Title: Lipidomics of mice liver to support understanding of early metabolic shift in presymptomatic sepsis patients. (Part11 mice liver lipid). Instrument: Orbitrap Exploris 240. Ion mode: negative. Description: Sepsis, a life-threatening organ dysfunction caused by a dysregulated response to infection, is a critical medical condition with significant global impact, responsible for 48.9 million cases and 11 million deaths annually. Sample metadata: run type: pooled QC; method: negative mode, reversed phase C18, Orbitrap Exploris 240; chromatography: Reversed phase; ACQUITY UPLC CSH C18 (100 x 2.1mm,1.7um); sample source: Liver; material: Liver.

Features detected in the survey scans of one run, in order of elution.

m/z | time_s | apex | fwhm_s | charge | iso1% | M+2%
695.996 | 307 | 2.7e5 | 7 | 1 | 57 | 58
346.018 | 307 | 2.0e5 | 13 | - | - | -
714.054 | 308 | 1.8e6 | 7 | 1 | 58 | 76
667.135 | 308 | 1.8e6 | 7 | 1 | 51 | 40
563.130 | 308 | 6.3e5 | 5 | 1 | 45 | 29
708.021 | 308 | 5.0e5 | 7 | 1 | 45 | 20
662.084 | 308 | 4.4e5 | 7 | 1 | 60 | 42
738.135 | 308 | 3.7e5 | 6 | 1 | 63 | 41
710.183 | 308 | 2.7e5 | 7 | 1 | 46 | -
795.518 | 308 | 2.3e5 | 6 | 1 | 51 | -
507.121 | 308 | 2.2e5 | 9 | 1 | 41 | 36
256.955 | 309 | 7.8e5 | 18 | - | - | -
579.161 | 309 | 4.8e5 | 5 | 1 | 56 | 33
822.529 | 309 | 3.9e5 | 5 | 1 | 50 | -
623.168 | 309 | 3.5e5 | 5 | 1 | 50 | 32
371.066 | 309 | 2.4e5 | 10 | - | - | -
671.099 | 309 | 1.3e6 | 5 | 1 | 62 | 50
799.140 | 309 | 6.9e5 | 27 | - | - | -
461.116 | 309 | 6.3e5 | 8 | 1 | 44 | 29
729.177 | 309 | 4.8e5 | 5 | 1 | 68 | -
709.181 | 309 | 3.6e5 | 7 | - | - | -
533.155 | 309 | 1.8e5 | 7 | 1 | 49 | -
210.950 | 310 | 8.6e5 | 19 | - | - | -
881.518 | 310 | 5.7e5 | 5 | 1 | 60 | 19
801.139 | 310 | 3.6e5 | 9 | 1 | 49 | 18
299.002 | 310 | 3.3e5 | 18 | - | - | -
756.005 | 310 | 1.7e5 | 7 | 1 | 64 | 54
769.502 | 311 | 7.0e5 | 6 | 1 | 53 | -
977.171 | 311 | 5.1e5 | 5 | 1 | 92 | 71
998.094 | 311 | 1.8e5 | 4 | - | - | -
221.025 | 312 | 3.7e5 | 20 | - | - | -
829.115 | 313 | 7.5e5 | 5 | 1 | 71 | -
838.013 | 313 | 2.4e5 | 4 | 1 | 82 | 96
755.114 | 314 | 1.1e6 | 4 | 1 | 55 | 41
892.531 | 315 | 5.4e5 | 5 | - | - | -
595.100 | 315 | 2.6e5 | 5 | - | - | -
310.871 | 315 | 2.1e5 | 4 | - | - | -
653.086 | 316 | 1.4e6 | 6 | 1 | 68 | 54
203.074 | 316 | 6.9e5 | 6 | - | - | -
891.008 | 316 | 4.5e5 | 6 | - | - | -
903.116 | 316 | 3.6e5 | 8 | - | - | -
802.122 | 317 | 1.3e6 | 8 | 1 | 81 | 72
835.031 | 317 | 1.1e6 | 7 | 1 | 51 | 52
815.141 | 317 | 1.0e6 | 6 | - | - | -
816.142 | 317 | 8.8e5 | 7 | - | - | -
201.071 | 317 | 6.6e5 | 6 | - | - | -
893.008 | 317 | 4.6e5 | 5 | - | - | -
872.080 | 317 | 4.6e5 | 3 | 1 | 47 | -
879.110 | 317 | 3.7e5 | 6 | - | - | -
632.493 | 317 | 3.4e5 | 6 | - | - | -
203.087 | 317 | 1.6e6 | 6 | - | - | -
744.206 | 317 | 1.5e6 | 6 | - | - | -
833.112 | 317 | 1.3e6 | 7 | - | - | -
833.035 | 317 | 1.2e6 | 7 | - | - | -
843.026 | 317 | 5.9e5 | 5 | 1 | 57 | 67
909.088 | 317 | 4.9e5 | 7 | 1 | 86 | 58
842.029 | 317 | 4.6e5 | 6 | - | - | -
828.153 | 317 | 3.8e5 | 7 | - | - | -
927.093 | 317 | 3.4e5 | 6 | - | - | -
901.039 | 317 | 3.3e5 | 8 | - | - | -
772.520 | 317 | 3.2e5 | 6 | - | - | -
836.099 | 317 | 2.7e5 | 13 | - | - | -
834.036 | 318 | 1.0e6 | 7 | - | - | -
835.108 | 318 | 5.0e5 | 7 | - | - | -
892.009 | 318 | 3.6e5 | 5 | - | - | -
227.493 | 318 | 2.9e5 | 6 | - | - | -
805.118 | 319 | 6.1e5 | 7 | - | - | -
817.139 | 319 | 5.1e5 | 8 | - | - | -
841.030 | 319 | 4.7e5 | 6 | - | - | -
930.011 | 319 | 3.5e5 | 6 | - | - | -
904.115 | 319 | 3.3e5 | 8 | - | - | -
902.112 | 319 | 3.4e5 | 3 | - | - | -
771.517 | 320 | 7.0e5 | 6 | - | - | -
828.479 | 320 | 3.2e5 | 6 | - | - | -
907.127 | 320 | 1.8e5 | 7 | - | - | -
800.141 | 321 | 6.0e5 | 18 | 1 | 68 | -
916.531 | 321 | 2.5e5 | 8 | - | - | -
898.559 | 322 | 1.0e6 | 7 | 1 | 66 | 19
729.178 | 322 | 8.7e5 | 11 | 1 | 65 | 53
719.148 | 322 | 1.8e5 | 13 | 1 | 73 | 84
655.067 | 323 | 2.2e5 | 5 | - | - | -
760.492 | 323 | 3.9e5 | 7 | 1 | 38 | -
846.152 | 323 | 1.9e5 | 7 | - | - | -
814.041 | 324 | 6.7e5 | 6 | 1 | 66 | 59
842.127 | 324 | 3.7e5 | 6 | 1 | 79 | 52
956.151 | 324 | 1.7e6 | 6 | 1 | 83 | 73
223.028 | 324 | 1.2e6 | 6 | - | - | -
785.180 | 324 | 1.0e6 | 6 | 1 | 70 | 61
297.047 | 324 | 1.0e6 | 5 | 1 | 18 | 11
876.153 | 324 | 9.7e5 | 8 | 1 | 59 | 36
939.161 | 324 | 6.4e5 | 4 | 1 | 95 | 82
812.042 | 324 | 5.7e5 | 7 | 1 | 55 | -
741.213 | 324 | 5.3e5 | 5 | 1 | 49 | -
863.157 | 324 | 4.9e5 | 6 | 1 | 78 | 68
952.139 | 324 | 4.6e5 | 6 | - | - | -
1018.020 | 324 | 4.2e5 | 5 | 1 | 89 | -
371.066 | 324 | 4.0e5 | 5 | 1 | 23 | -
827.226 | 324 | 3.8e5 | 6 | 1 | 82 | 57
1419.378 | 324 | 3.6e5 | 5 | 1 | 123 | -
985.049 | 324 | 3.3e5 | 5 | 1 | 52 | 43
